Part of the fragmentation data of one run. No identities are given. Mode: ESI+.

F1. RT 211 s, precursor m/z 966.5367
mass/charge Abund
360.1833 100
508.2739 22
361.1864 22
409.2022 17
263.1250 15
607.3449 9
509.2769 6
381.2064 6
480.2784 5
410.2053 4
459.2557 4

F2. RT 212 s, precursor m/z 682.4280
mass/charge Abund
231.1540 100
185.1443 91
510.8005 85
211.1260 61
511.3018 59
86.0640 53
567.3431 49
183.1290 49
441.3022 48
213.1418 45
229.1380 40
567.8449 39
461.2642 32
404.7206 30
462.2717 29
324.2186 26
623.8868 24
624.3884 21

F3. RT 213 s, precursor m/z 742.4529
mass/charge Abund
211.1263 100
183.1286 83
441.3023 78
189.0672 65
155.0581 51
324.2178 43
169.1115 36
231.1538 35
229.1380 35
284.1259 28
742.4520 28
625.3713 28
302.1385 27
399.1960 27
512.2825 26
484.2886 25
442.3051 21
127.0598 21

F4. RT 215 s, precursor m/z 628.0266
mass/charge Abund
136.0505 100
292.1169 86
181.0765 58
231.1535 57
229.1380 56
86.0640 56
421.1659 38
169.1115 34
197.1089 23
70.0302 23
183.1288 22
275.0892 22
187.0884 17
293.1215 17
211.1261 16
258.0945 15
118.0585 14
310.2029 12

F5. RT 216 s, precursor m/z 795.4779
mass/charge Abund
795.4774 100
231.1540 75
441.3023 54
280.1524 52
211.1258 51
86.0641 42
183.1287 39
393.2428 37
326.1607 34
680.3922 30
199.0882 29
439.2491 29
421.2384 28
478.2614 28
209.0741 27
324.2175 27
680.8953 27
227.0860 25

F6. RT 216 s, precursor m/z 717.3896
mass/charge Abund
245.0980 100
409.2018 56
583.3224 54
508.2736 51
381.2055 27
584.3258 21
169.1113 20
310.1290 17
455.2614 17
509.2762 16
607.3439 15
480.2778 14
410.2046 14
342.1716 13
246.1009 13
189.0668 10
682.3931 8
555.3290 8

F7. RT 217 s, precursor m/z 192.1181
mass/charge Abund
105.0403 100
103.0244 19
79.0207 11
106.0435 5

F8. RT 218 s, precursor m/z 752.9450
mass/charge Abund
360.1831 100
263.1250 36
361.1864 24
264.1283 6
751.4371 6
638.3517 4
362.1890 3

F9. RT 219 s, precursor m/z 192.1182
mass/charge Abund
105.0403 100
103.0244 19
79.0209 11
106.0437 4

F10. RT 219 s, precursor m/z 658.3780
mass/charge Abund
245.0982 100
583.3231 37
342.1718 24
455.2598 20
584.3259 14
246.1018 12
70.0300 11
472.2873 11
211.1255 10
120.0529 10
427.2647 9
217.1156 9
638.3506 8
183.1286 8
456.2633 7
169.1111 7
486.2673 7
555.3282 6

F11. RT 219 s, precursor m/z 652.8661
mass/charge Abund
409.2022 100
583.3231 69
508.2738 67
381.2060 55
169.1116 51
342.1720 47
455.2612 46
310.1292 41
116.0426 38
584.3258 26
227.0860 25
410.2050 24
509.2766 22
245.1052 21
480.2784 21
226.1014 19
427.2651 19
607.3444 19

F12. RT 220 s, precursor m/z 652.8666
mass/charge Abund
409.2024 100
583.3224 76
508.2740 67
381.2059 61
169.1114 59
342.1717 59
455.2606 55
116.0428 46
310.1289 42
227.0860 30
245.1021 29
410.2056 28
584.3244 27
509.2768 25
226.1022 24
427.2655 23
197.1091 23
480.2783 23

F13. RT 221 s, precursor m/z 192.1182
mass/charge Abund
105.0402 100
103.0241 26
79.0205 16
106.0429 5
130.0392 3

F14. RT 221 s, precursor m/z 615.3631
mass/charge Abund
342.1717 100
116.0425 83
455.2610 70
583.3231 69
227.0862 46
120.0530 44
245.1132 43
427.2657 36
183.1287 33
211.1257 33
70.0300 33
217.1161 32
195.0930 32
584.3257 31
86.0638 30
226.1021 29
308.1861 28
169.1121 27

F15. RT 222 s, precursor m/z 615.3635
mass/charge Abund
342.1710 100
116.0426 82
455.2598 74
583.3214 61
227.0857 46
120.0531 42
217.1161 39
70.0299 37
245.1134 36
211.1255 36
308.1873 33
427.2654 32
226.1015 31
183.1290 30
195.0937 27
343.1761 23
169.1111 22
358.2076 22

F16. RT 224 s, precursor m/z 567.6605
mass/charge Abund
169.1115 100
437.1978 40
338.1245 40
231.1532 34
86.0640 34
409.2012 30
197.1090 30
70.0302 24
510.8013 17
183.1287 17
118.0583 17
511.3008 14
170.1148 12
241.0664 10
410.2049 10
550.2840 9
339.1275 9
438.2008 9

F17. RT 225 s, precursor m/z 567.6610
mass/charge Abund
169.1115 100
338.1243 41
437.1981 34
86.0641 34
409.2003 32
197.1089 30
231.1540 30
70.0298 21
183.1283 20
510.7997 20
118.0585 15
511.3013 13
404.7202 11
241.0661 10
170.1148 10
211.1264 8
438.1996 8
339.1294 8

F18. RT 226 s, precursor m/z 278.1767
mass/charge Abund
191.0657 100
218.0911 72
233.1159 70
117.0419 66
205.0819 58
105.0404 57
91.0227 48
155.0621 40
179.0642 40
203.0668 38
204.0745 38
178.0567 33
278.1766 30
192.0715 29
129.0432 23
193.0804 16
115.0263 15
217.0836 14

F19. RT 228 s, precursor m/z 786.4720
mass/charge Abund
231.1535 100
441.3015 61
211.1259 55
393.2425 44
86.0640 44
183.1289 43
478.2612 43
421.2395 35
566.3170 31
324.2177 30
614.8455 27
280.1526 27
566.8201 23
552.3201 20
615.3458 20
671.3874 18
442.3054 18
671.8887 17

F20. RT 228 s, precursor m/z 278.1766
mass/charge Abund
191.0656 100
233.1160 66
218.0911 64
117.0418 64
205.0822 56
105.0402 50
91.0225 46
155.0619 41
179.0643 35
204.0742 33
203.0667 32
178.0569 29
278.1771 29
192.0714 28
129.0435 26
193.0808 15
115.0259 15
219.0952 12

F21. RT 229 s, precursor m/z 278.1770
mass/charge Abund
191.0654 100
218.0910 73
117.0417 64
233.1158 64
105.0403 61
91.0226 54
205.0819 53
203.0668 38
155.0620 36
204.0742 35
179.0640 35
178.0560 32
192.0710 30
278.1772 26
129.0434 24
217.0834 15
193.0810 14
115.0257 14

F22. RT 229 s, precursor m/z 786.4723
mass/charge Abund
231.1535 100
211.1264 67
441.3011 63
86.0639 58
183.1285 56
478.2617 44
393.2426 43
421.2383 38
189.0675 36
280.1526 29
566.3182 28
70.0301 27
324.2167 27
614.8446 25
360.1841 24
566.8189 23
671.3893 23
552.3194 22

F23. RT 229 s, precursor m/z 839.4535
mass/charge Abund
508.2732 100
409.2014 84
583.3229 52
607.3440 40
381.2057 34
489.2331 29
509.2758 28
227.0859 22
480.2773 22
169.1113 20
584.3254 20
410.2044 18
310.1283 17
263.1268 15
608.3467 13
455.2607 12
809.4230 12
340.1771 12

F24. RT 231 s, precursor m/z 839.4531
mass/charge Abund
508.2737 100
409.2023 98
583.3231 58
607.3439 41
381.2056 40
169.1114 31
489.2350 31
509.2771 30
227.0864 29
480.2766 26
410.2064 23
584.3259 22
263.1274 21
310.1286 19
455.2597 16
809.4242 16
340.1770 14
608.3467 14

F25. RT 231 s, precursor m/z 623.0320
mass/charge Abund
540.0038 100
623.0319 89
477.9853 38
558.0145 35
393.9642 21
455.9836 21
475.9891 20
189.0667 18
413.9699 16
415.9673 14
331.9436 12
541.0058 10
351.9503 9
229.1381 7
289.9309 7
457.9807 6
353.9477 5
287.9339 4

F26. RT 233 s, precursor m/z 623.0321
mass/charge Abund
540.0038 100
623.0317 87
477.9844 37
558.0142 33
475.9891 23
393.9633 22
189.0665 21
455.9826 20
413.9709 16
415.9662 15
331.9435 14
541.0082 10
351.9518 8
289.9300 8
457.9786 7
269.9225 6
291.9265 5
395.9595 5

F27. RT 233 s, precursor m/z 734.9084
mass/charge Abund
189.0667 100
86.0644 26
231.1535 23
263.1251 15
183.1279 13
211.1258 12
86.0275 12
313.1642 10
441.3023 9
171.0553 8
120.0529 8
70.0297 7
680.4004 7
169.1123 7
190.0700 6
227.0856 6
229.1389 6
200.0721 6

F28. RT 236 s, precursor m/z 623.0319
mass/charge Abund
540.0040 100
623.0317 83
477.9850 37
558.0146 32
393.9633 22
475.9891 20
455.9829 19
189.0662 18
413.9704 13
415.9659 13
331.9428 10
541.0059 9
351.9515 6
457.9763 6
289.9308 6
353.9461 5
269.9243 5
290.9147 4

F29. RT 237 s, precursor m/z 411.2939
mass/charge Abund
206.1353 100
105.0404 52
122.0693 45
207.1384 20
123.0727 7
106.0440 3

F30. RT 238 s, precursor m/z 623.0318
mass/charge Abund
540.0035 100
623.0319 94
477.9850 36
558.0153 31
393.9637 21
475.9897 20
189.0669 18
455.9822 18
415.9653 15
413.9706 14
331.9435 12
541.0081 10
351.9511 8
289.9309 7
457.9777 6
273.1214 5
125.9649 5
353.9473 4

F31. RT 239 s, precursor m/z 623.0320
mass/charge Abund
540.0038 100
623.0314 90
477.9851 38
558.0149 33
393.9628 22
475.9906 22
455.9821 19
415.9657 14
413.9706 14
331.9437 12
541.0062 10
189.0667 9
351.9512 8
289.9302 8
273.1217 7
457.9774 7
183.1284 6
353.9465 5

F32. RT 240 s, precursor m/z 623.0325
mass/charge Abund
540.0043 100
623.0315 86
477.9856 39
558.0157 33
393.9641 25
475.9892 23
455.9827 21
413.9704 15
415.9662 13
331.9442 13
541.0060 10
351.9509 10
289.9306 8
457.9778 6
269.9236 5
287.9344 5
333.9382 5
290.9136 5

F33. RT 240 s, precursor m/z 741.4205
mass/charge Abund
283.0947 100
380.1526 87
255.0974 52
381.1566 23
284.0990 22
493.2402 22
227.0999 11
494.2425 10
256.1015 7
211.1257 6
231.1547 6
465.2460 5
120.0525 5
86.0632 5
70.0302 4
263.1251 4
155.0571 4
606.3291 4

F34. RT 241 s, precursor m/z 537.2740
mass/charge Abund
263.1239 100
129.0750 50
120.0522 35
169.1112 34
70.0300 30
535.3227 24
226.1375 23
84.0487 21
136.0502 19
217.1143 18
86.0641 16
197.1116 16
264.1282 15
389.1819 15
240.1180 15
245.1104 15
110.0413 14
326.1608 14

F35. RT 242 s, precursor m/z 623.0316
mass/charge Abund
540.0037 100
623.0316 84
477.9849 39
558.0149 33
475.9894 24
393.9629 23
455.9829 20
413.9704 15
415.9667 14
331.9431 12
541.0065 9
351.9507 9
457.9787 6
289.9321 6
189.0670 5
373.9578 5
329.9477 5
291.9251 5

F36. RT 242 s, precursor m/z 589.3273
mass/charge Abund
263.1250 100
129.0753 73
120.0536 60
70.0302 56
171.0537 46
186.1034 40
86.0642 39
169.1121 39
136.0503 33
159.0902 33
189.0659 30
155.0577 29
587.3574 27
229.1373 25
299.1972 25
110.0428 24
187.0877 24
245.1135 21

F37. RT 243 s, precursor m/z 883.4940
mass/charge Abund
328.1753 100
86.0638 46
370.1664 35
120.0525 34
668.3787 32
263.1262 28
229.1028 26
215.0847 22
129.0763 22
223.0897 19
556.2972 18
186.1031 18
187.0891 18
205.0779 18
299.1981 17
883.4930 17
189.0657 17
300.1779 16

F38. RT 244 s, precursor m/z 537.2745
mass/charge Abund
263.1250 100
169.1122 51
129.0759 34
120.0533 34
535.3250 33
84.0475 26
136.0507 25
70.0296 22
245.1165 18
240.1181 18
226.1394 18
264.1263 18
217.1123 17
110.0403 16
197.1094 16
389.1781 13
534.3176 13
326.1632 13

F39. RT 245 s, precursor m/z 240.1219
mass/charge Abund
105.0405 100
91.0220 20
79.0194 11
98.9447 11
155.0613 10
103.0249 10
106.0430 5
116.9564 5
130.9744 5
95.0549 5
148.0528 4
110.0440 4
178.1011 4
134.9704 3
109.0356 3

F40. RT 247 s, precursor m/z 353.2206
mass/charge Abund
353.2198 100
351.2021 40
270.1704 34
185.1109 28
183.0548 24
119.0583 19
98.0291 17
335.2112 17
110.0443 16
203.0906 13
183.1280 12
259.1519 11
130.9754 10
138.0676 8
235.1526 8
333.1962 8
217.1432 7
107.0554 7

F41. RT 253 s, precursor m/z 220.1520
mass/charge Abund
105.0402 100
103.0245 13
79.0207 10
106.0440 6

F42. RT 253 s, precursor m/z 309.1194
mass/charge Abund
309.1193 100
130.9761 11
163.0535 10
149.0720 9
110.0412 8
93.0367 8
121.0379 7
135.0909 6
148.9877 6
115.0072 5
165.0650 5
95.0216 5
307.1732 5
129.0395 5
195.0674 5

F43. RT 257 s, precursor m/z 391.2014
mass/charge Abund
391.1999 100
389.2103 25
110.0418 6
84.0469 5
129.0763 5
120.0533 5
70.0298 5
373.1766 4
166.9996 3
148.9881 3
171.0535 3
209.0474 3
197.1114 3
86.0301 3
187.0065 3
286.1363 3
221.0941 3
258.0092 2

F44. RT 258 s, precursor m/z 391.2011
mass/charge Abund
391.2017 100
389.2129 62
129.0750 13
239.9980 11
130.9747 11
120.0515 10
110.0436 9
70.0302 7
119.0563 7
112.0570 6
171.0431 5
148.9897 5
373.1726 5
209.0431 5
197.1058 5
86.0623 5
177.0632 4
95.0544 4

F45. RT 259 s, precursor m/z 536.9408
mass/charge Abund
263.1237 100
129.0761 52
217.1158 34
70.0298 32
120.0541 29
169.1115 29
226.1384 27
535.3219 23
197.1114 18
245.1133 17
136.0490 16
534.3682 16
84.0483 16
110.0414 15
227.0877 15
166.0645 15
264.1291 13
127.0589 12

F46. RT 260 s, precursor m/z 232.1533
mass/charge Abund
119.0574 100
232.1525 35
91.0227 30
98.0293 18
130.9756 14
117.0420 12
105.0400 12
120.0596 11
126.0651 9
86.0279 9
110.0402 6
103.0252 6
148.9880 5
145.0798 5
166.9991 5
121.0069 4
100.0475 4
171.0120 4

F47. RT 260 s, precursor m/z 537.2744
mass/charge Abund
263.1242 100
129.0763 69
169.1120 57
535.3271 40
120.0529 32
70.0304 27
226.1367 26
136.0500 26
197.1086 24
245.1099 24
84.0477 19
217.1142 16
326.1610 15
389.1764 14
110.0413 14
84.0118 12
155.0581 12
227.0845 12

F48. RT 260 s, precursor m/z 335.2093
mass/charge Abund
335.2092 100
110.0435 17
130.9736 13
317.2016 11
148.9899 9
105.0402 8
333.1534 8
333.1854 6
131.0589 6
231.1000 5
176.0576 5
109.0724 4
133.0761 4
120.0544 4

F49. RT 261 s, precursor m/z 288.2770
mass/charge Abund
288.2772 100
106.0566 28
88.0422 28
110.0422 11
105.0402 10
70.0310 10
130.9745 9
120.0535 8
148.9886 8
270.2632 8
113.0303 8
235.0907 6
121.0734 6
154.9160 6
205.0728 5

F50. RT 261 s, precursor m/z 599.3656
mass/charge Abund
299.2465 100
300.2494 25
301.1048 13
70.0310 6
129.0756 6
120.0536 5
86.0638 4
171.0551 4
110.0412 4
84.0483 4
123.0897 3
263.1259 3

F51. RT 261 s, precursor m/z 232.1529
mass/charge Abund
119.0577 100
232.1520 55
105.0399 52
91.0227 23
98.0297 19
130.9754 17
103.0238 13
148.9895 11
126.0659 10
120.0629 9
92.0266 6
187.0650 6
79.0220 5
117.0433 5
165.0000 5
130.0407 5

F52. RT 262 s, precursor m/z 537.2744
mass/charge Abund
263.1237 100
70.0301 51
129.0756 45
535.3259 44
169.1112 33
136.0492 24
226.1365 22
217.1166 21
264.1286 21
197.1084 18
84.0479 18
166.0641 16
120.0537 16
116.0417 14
209.0754 14
155.0585 13
86.0646 12
110.0419 12

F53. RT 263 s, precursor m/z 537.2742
mass/charge Abund
263.1248 100
169.1110 37
70.0297 36
129.0760 34
226.1373 31
535.3234 31
120.0545 26
84.0479 23
264.1282 19
240.1203 18
171.0535 18
136.0500 18
181.0768 18
217.1133 17
155.0582 17
86.0634 15
110.0414 14
127.0596 13

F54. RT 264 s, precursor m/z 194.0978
mass/charge Abund
151.0389 100
134.0344 82
150.0304 38
179.0729 19
166.0643 17
105.0402 16
98.0295 8
106.0366 8
152.0425 7
135.0385 6
154.0489 6
70.0296 5
169.1102 5
164.0479 4
103.0248 4
124.0855 4

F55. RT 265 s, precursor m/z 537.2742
mass/charge Abund
263.1243 100
129.0759 44
70.0304 34
169.1104 30
535.3174 27
226.1389 26
245.1121 24
136.0494 23
535.3437 23
84.0482 22
120.0525 21
217.1132 19
389.2063 17
127.0590 17
116.0415 16
240.1189 16
197.1092 16
110.0426 16

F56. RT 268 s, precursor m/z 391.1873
mass/charge Abund
391.1870 100
374.1831 87
359.1599 45
375.1870 30
211.0603 29
335.1213 23
318.1185 13
360.1626 12
227.0563 9
389.2109 8
376.1837 5
336.1230 5
154.9915 5
303.0959 5
195.0626 5
212.0640 5
361.1569 5
147.0568 4

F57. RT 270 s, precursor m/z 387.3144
mass/charge Abund
115.0583 100
374.1818 82
116.0428 47
359.1577 32
211.0600 31
70.0292 28
335.1182 14
133.0703 9
318.1173 9
227.0578 7
352.2740 7
129.0753 6
130.9753 6
303.0946 5
375.1805 5
141.0417 5
110.0424 5
148.9886 5

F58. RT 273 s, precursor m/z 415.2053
mass/charge Abund
119.0576 100
135.0542 16
120.0609 14
107.0562 12
91.0226 6
133.0392 3

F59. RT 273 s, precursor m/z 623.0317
mass/charge Abund
540.0035 100
623.0314 86
477.9854 35
558.0149 34
393.9630 24
475.9897 22
455.9828 21
413.9702 15
415.9651 13
331.9431 11
351.9518 9
541.0060 9
289.9301 7
457.9776 6
269.9231 5
373.9579 5
311.9372 4
353.9466 4

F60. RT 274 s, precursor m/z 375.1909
mass/charge Abund
375.1905 100
358.1873 88
343.1632 51
359.1905 25
211.0606 18
344.1664 13
319.1253 10
360.1876 6
302.1217 6
179.0316 6
154.9923 5
195.0645 4
212.0641 3
287.0980 3

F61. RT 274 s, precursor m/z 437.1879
mass/charge Abund
437.1879 100
397.1738 42
398.1768 9
415.1848 7
375.1905 6
421.1796 4
303.1072 3
399.1724 2
416.1887 2
412.1774 2
358.1873 2
110.0430 2
129.0771 2
412.6789 1
376.1935 1
435.2606 1

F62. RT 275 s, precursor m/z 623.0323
mass/charge Abund
540.0038 100
623.0320 86
477.9853 36
558.0150 34
475.9911 22
393.9635 21
455.9824 20
413.9693 16
415.9662 12
331.9433 11
541.0068 9
289.9304 7
351.9517 7
457.9788 6
395.9584 5
353.9458 5
290.9145 5
287.9350 4

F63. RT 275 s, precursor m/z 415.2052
mass/charge Abund
119.0579 100
107.0560 13
120.0607 12
135.0546 12
91.0227 5

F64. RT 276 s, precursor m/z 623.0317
mass/charge Abund
540.0037 100
623.0318 87
477.9852 39
558.0153 31
475.9903 23
393.9636 23
455.9826 20
415.9667 14
413.9719 14
331.9440 11
351.9507 10
541.0057 9
289.9302 7
457.9787 6
269.9236 5
353.9485 5
311.9379 5
287.9366 4

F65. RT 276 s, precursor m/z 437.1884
mass/charge Abund
397.1743 100
437.1877 40
398.1756 16
415.1827 14
375.1893 11
129.0765 9
435.2653 8
110.0420 8
211.1288 6
120.0531 5
189.1416 5
136.0509 4
229.1373 4
84.0471 4
416.1895 4
399.1671 3
70.0298 3
183.1289 3

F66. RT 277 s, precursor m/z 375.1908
mass/charge Abund
358.1874 100
375.1903 99
343.1633 71
359.1905 30
211.0605 21
344.1665 18
319.1251 12
179.0318 10
302.1217 7
360.1880 7
154.9925 5
195.0635 5
345.1633 4
287.0971 4
212.0645 3

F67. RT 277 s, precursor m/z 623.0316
mass/charge Abund
540.0039 100
623.0312 90
477.9860 41
558.0145 34
393.9630 22
475.9890 22
455.9823 20
413.9710 15
415.9657 15
331.9439 14
351.9505 10
541.0060 10
289.9313 9
457.9808 6
395.9602 5
478.9825 5
291.9268 5
290.9149 4

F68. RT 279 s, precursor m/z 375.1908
mass/charge Abund
358.1873 100
375.1904 87
343.1635 78
359.1903 28
344.1663 22
211.0606 19
179.0318 14
319.1251 11
302.1209 7
360.1864 7
195.0640 6
154.9924 6
287.0977 4
345.1634 4
138.9961 3
315.1275 3

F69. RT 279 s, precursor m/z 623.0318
mass/charge Abund
540.0032 100
623.0314 88
477.9858 39
558.0146 34
475.9901 22
455.9817 21
393.9628 21
415.9666 15
413.9700 14
331.9446 12
351.9514 9
541.0051 9
289.9309 6
457.9789 6
290.9156 5
373.9550 5
269.9229 4
125.9642 4

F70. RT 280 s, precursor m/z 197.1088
mass/charge Abund
154.0493 100
98.0292 52
124.0844 42
197.1089 36
70.0300 32
169.1102 22
153.0429 16
100.0451 14
121.0040 10
141.1138 10
155.0535 8
110.0442 8
72.0480 7
98.9431 6
109.0575 6
82.9483 6
91.0209 6
111.9991 5

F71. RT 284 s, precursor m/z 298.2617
mass/charge Abund
252.2530 100
253.2572 18
95.0543 12
81.0369 7
109.0722 6
123.0895 3
97.0705 3
83.0532 3

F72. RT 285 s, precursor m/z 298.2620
mass/charge Abund
252.2531 100
253.2560 24
95.0550 22
283.0175 13
81.0366 13
266.9864 12
109.0714 10
282.2657 8
265.0058 7
67.0206 6
136.9055 5
83.0519 5
225.0273 4
85.0679 4
281.0470 4
267.9859 4
110.0415 4
100.0449 4

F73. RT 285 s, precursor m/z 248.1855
mass/charge Abund
105.0399 100
103.0240 15
130.9752 14
124.0602 10
106.0441 7
109.0715 6
107.0553 4
148.9885 4
79.0210 4
122.0661 3

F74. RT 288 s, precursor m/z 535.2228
mass/charge Abund
461.1837 100
479.1967 38
462.1855 29
129.0754 26
533.3770 25
443.1706 22
169.1112 21
405.1579 21
226.1375 20
423.1627 18
263.1240 18
70.0296 16
532.3644 15
367.1345 13
120.0554 12
387.1437 11
136.0493 11
84.0479 11

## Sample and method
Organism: Staphylococcus sp.
MS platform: impact HD
Setting: human skin isolate
Extract: SPE HLB, 100% MeOH elution
Material: culture extract of skin isolate
Medium: TSB
Dataset: Human Skin Microbiome Isolates
Accession: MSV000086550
